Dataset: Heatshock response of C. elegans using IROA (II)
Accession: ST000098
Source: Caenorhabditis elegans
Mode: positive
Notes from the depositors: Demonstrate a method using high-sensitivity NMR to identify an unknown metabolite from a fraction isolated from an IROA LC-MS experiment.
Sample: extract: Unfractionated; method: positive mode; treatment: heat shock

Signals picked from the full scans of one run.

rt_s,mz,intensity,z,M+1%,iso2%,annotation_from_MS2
499,233.111,3.1e7,1,13,4,C13H17N2S+
502,162.113,5.1e7,-,-,-,
502,155.089,5.0e7,-,-,-,
502,161.110,2.0e7,-,-,-,
502,156.093,1.9e7,1,17,3,
503,120.044,2.4e8,-,-,-,
503,127.068,2.2e8,-,-,-,
503,126.065,8.8e7,-,-,-,
503,121.048,8.7e7,1,4,4,
503,84.081,4.4e7,-,-,-,
503,125.061,1.7e7,-,-,-,
503,122.051,1.6e7,-,-,-,
504,152.071,1.1e8,-,-,-,
504,159.094,1.1e8,1,1,-,
504,110.020,6.3e7,-,-,-,
504,102.034,6.1e7,1,0,2,
504,158.091,4.2e7,-,-,-,
504,153.074,4.2e7,1,18,3,
504,83.060,2.7e7,-,-,-,
505,122.547,2.7e7,-,-,-,
511,102.034,5.4e7,-,-,-,
514,292.263,1.5e7,1,20,-,C19H34NO+
516,102.034,5.3e7,-,-,-,
516,84.081,3.6e7,-,-,-,
517,261.110,3.3e7,1,14,-,
517,239.128,1.5e7,1,14,-,C13H19O4+
517,163.075,1.4e7,1,10,-,C10H11O2+
518,410.230,1.1e7,-,-,-,
518,411.234,1.0e7,1,44,13,
518,427.287,9.8e6,-,-,-,
524,84.081,3.5e7,-,-,-,C5H10N+
529,102.034,5.2e7,-,-,-,
533,149.023,2.0e7,1,8,-,
534,192.138,9.1e6,-,-,-,C12H18NO+
536,83.061,2.8e7,-,-,-,
538,250.178,7.0e7,1,14,1,
540,228.196,1.8e8,1,14,1,C13H26NO2+
540,211.169,9.4e6,1,15,-,C13H23O2+
541,195.174,1.1e7,1,18,-,
541,177.164,9.6e6,1,14,-,
